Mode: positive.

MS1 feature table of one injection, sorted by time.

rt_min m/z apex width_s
14.70 464.430 5.7e1 5
14.70 493.463 3.2e1 6
14.71 256.268 9.1e1 14
14.71 654.342 3.4e1 3
14.71 502.436 3.3e1 8
14.71 638.313 5.7e1 6
14.71 494.469 5.3e1 10
14.72 408.366 6.2e1 7
14.72 154.972 3.4e1 6
14.74 512.417 5.0e1 8
14.74 453.426 4.2e1 3
14.74 380.335 3.8e1 12
14.74 145.957 3.7e1 4
14.74 659.519 3.5e1 6
14.74 532.488 3.3e1 8
14.75 584.488 4.9e1 5
14.75 394.350 4.1e1 5
14.75 493.449 3.8e1 5
14.75 149.026 3.7e1 4
14.75 574.534 3.4e1 5
14.76 702.547 6.5e1 15
14.76 454.377 6.1e1 8
14.76 141.959 5.8e1 4
14.77 140.999 8.8e1 71
14.77 498.404 6.1e1 7
14.77 335.285 5.1e1 8
14.77 672.538 3.5e1 15
14.77 592.589 3.5e1 7
14.77 454.446 4.9e1 6
14.77 628.501 3.9e1 7
14.77 747.582 3.2e1 6
14.77 499.414 3.1e1 3
14.77 513.429 3.1e1 6
14.78 496.440 7.0e1 6
14.78 456.459 3.1e1 5
14.79 452.416 8.9e1 21
14.79 438.392 8.6e1 4
14.79 478.444 7.4e1 12
14.79 475.416 5.2e1 5
14.79 540.450 4.4e1 3
14.79 518.475 4.1e1 5
14.79 450.419 3.7e1 5
14.79 790.604 3.5e1 4
14.79 462.415 3.4e1 8
14.80 464.420 6.3e1 4
14.80 529.455 6.2e1 13
14.80 394.358 3.8e1 5
14.81 572.464 7.0e1 3
14.81 149.029 4.1e1 13
14.82 141.986 8.0e1 7
14.82 440.366 7.7e1 5
14.82 746.572 4.6e1 4
14.82 422.377 4.3e1 12
14.82 522.508 4.0e1 9
14.82 672.548 3.7e1 3
14.82 401.299 3.7e1 5
14.82 174.960 3.9e1 11
14.84 584.479 4.7e1 6
14.84 145.961 3.7e1 6
14.84 456.453 3.6e1 6
14.84 481.460 3.6e1 6
14.84 513.435 3.2e1 5
14.84 622.632 3.0e1 4
14.85 445.338 4.6e1 5
14.85 616.476 3.6e1 5
14.85 541.457 3.3e1 7
14.86 572.448 5.7e1 4
14.86 283.283 4.6e1 7
14.86 760.596 3.0e1 9
14.87 476.425 5.7e1 7
14.87 550.533 5.1e1 5
14.87 516.455 3.7e1 8
14.87 467.444 3.6e1 5
14.87 451.406 3.5e1 3
14.88 410.360 8.0e1 45
14.88 504.462 6.3e1 14
14.88 746.582 5.7e1 6
14.88 530.477 5.2e1 6
14.88 518.483 4.6e1 4
14.88 519.482 3.3e1 6
14.88 452.413 9.5e1 12
14.88 424.375 6.5e1 8
14.88 620.620 3.8e1 15
14.89 424.382 7.5e1 9
14.89 284.920 5.4e1 8
14.89 534.501 5.0e1 4
14.89 450.408 4.6e1 4
14.89 174.964 3.6e1 4
14.89 434.375 3.1e1 3
14.90 270.282 1.2e2 6
14.90 542.447 6.6e1 7
14.90 479.444 5.5e1 4
14.90 622.623 4.2e1 4
14.90 477.424 3.7e1 11
14.90 560.515 3.6e1 6
14.90 554.572 3.4e1 6
14.90 604.580 3.2e1 4
14.90 703.550 3.2e1 6
14.90 580.598 3.1e1 4
14.91 445.329 4.8e1 8
